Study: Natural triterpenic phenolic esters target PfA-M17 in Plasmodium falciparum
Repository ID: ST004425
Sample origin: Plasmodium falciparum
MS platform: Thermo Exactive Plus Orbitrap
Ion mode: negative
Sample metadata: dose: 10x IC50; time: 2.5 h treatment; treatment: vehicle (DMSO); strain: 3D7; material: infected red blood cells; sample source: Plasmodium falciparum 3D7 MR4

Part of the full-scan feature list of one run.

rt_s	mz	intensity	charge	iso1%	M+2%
95	116.071	1.1e6	-	-	-
96	497.185	8.9e5	1	20	-
99	296.134	2.2e6	1	12	-
99	271.022	7.7e5	1	7	-
99	376.151	1.2e6	1	14	4
99	211.001	1.0e6	1	6	-
99	299.137	1.0e6	1	11	-
100	255.132	4.4e6	1	11	-
100	214.048	6.6e5	1	7	6
101	337.135	1.1e6	1	12	-
101	280.077	3.8e6	1	10	1
101	117.075	2.2e6	1	4	-
101	116.928	8.2e5	-	-	-
102	362.080	1.7e6	1	11	-
102	128.071	1.1e6	-	-	-
102	174.956	6.3e5	-	-	-
102	444.083	6.8e5	1	14	-
104	96.969	6.3e5	-	-	-
105	267.132	5.4e5	1	13	-
106	292.077	2.2e6	1	10	1
106	116.928	1.0e6	-	-	-
107	374.080	1.1e6	1	15	-
108	141.014	8.8e5	-	-	-
109	169.048	5.9e5	-	-	-
111	387.025	3.7e6	1	12	2
111	320.996	1.3e6	-	-	-
111	402.999	7.9e5	1	15	7
111	551.031	6.8e5	1	16	5
111	156.990	2.8e6	1	5	1
111	469.028	1.4e6	1	14	3
112	173.093	1.0e6	1	8	-
112	238.993	8.8e5	-	-	-
112	169.048	6.3e5	-	-	-
114	116.928	1.3e6	-	-	-
115	142.020	2.3e6	1	2	-
115	169.069	5.6e5	1	5	-
116	96.969	6.4e5	-	-	-
117	87.045	5.4e6	-	-	-
117	169.048	6.1e5	-	-	-
121	335.089	5.6e5	1	11	-
121	253.086	3.0e6	1	9	4
122	96.969	6.6e5	-	-	-
123	409.098	1.8e6	1	13	-
123	132.012	5.7e5	-	-	-
124	312.049	1.8e6	1	9	4
124	394.052	7.6e5	1	11	4
124	319.076	7.2e5	1	11	8
126	149.047	7.5e5	-	-	-
127	87.045	5.5e6	-	-	-
132	96.969	7.9e5	-	-	-
134	169.048	5.6e5	-	-	-
135	87.045	5.6e6	-	-	-
135	166.050	5.6e5	-	-	-
135	217.119	8.5e5	1	11	-
136	203.067	1.7e6	1	8	-
136	96.969	7.9e5	-	-	-
137	156.990	2.3e6	-	-	-
137	166.050	6.2e5	1	7	-
138	87.045	5.5e6	-	-	-
138	146.045	7.9e5	-	-	-
139	96.969	8.4e5	-	-	-
140	217.002	8.2e5	1	7	-
140	146.045	4.6e6	1	14	-
141	96.969	7.5e5	-	-	-
141	333.049	7.5e5	1	11	-
141	87.045	5.3e6	-	-	-
141	168.027	7.0e5	-	-	-
142	233.077	6.8e5	1	9	-
143	271.054	6.9e5	1	10	-
144	128.035	1.9e6	-	-	-
144	332.033	6.4e5	1	9	-
145	250.030	2.1e6	1	8	1
146	128.035	4.3e6	-	-	-
146	168.027	2.1e6	1	6	-
146	96.969	7.3e5	-	-	-
146	359.044	5.5e5	1	13	-
146	228.048	5.3e6	1	8	1
146	142.020	6.7e5	-	-	-
147	246.072	8.3e5	1	9	-
148	253.086	3.6e6	1	10	4
148	203.067	2.5e6	1	8	-
148	337.062	2.0e6	1	12	-
148	130.087	8.1e5	-	-	-
149	87.045	4.7e6	-	-	-
149	219.062	2.6e6	1	7	14
150	102.056	1.4e6	-	-	-
150	244.022	7.8e5	-	-	-
151	484.115	1.0e6	1	17	-
151	146.058	5.5e5	-	-	-
152	146.048	3.2e6	-	-	-
152	331.054	7.2e5	-	-	-
152	174.956	1.3e6	-	-	-
153	102.056	1.5e6	-	-	-
153	145.997	8.9e5	-	-	-
154	131.090	5.5e6	1	3	-
154	96.969	6.2e5	-	-	-
154	116.928	1.7e6	-	-	-
154	147.042	8.6e5	-	-	-
155	102.056	1.7e6	-	-	-
155	174.956	1.5e6	-	-	-
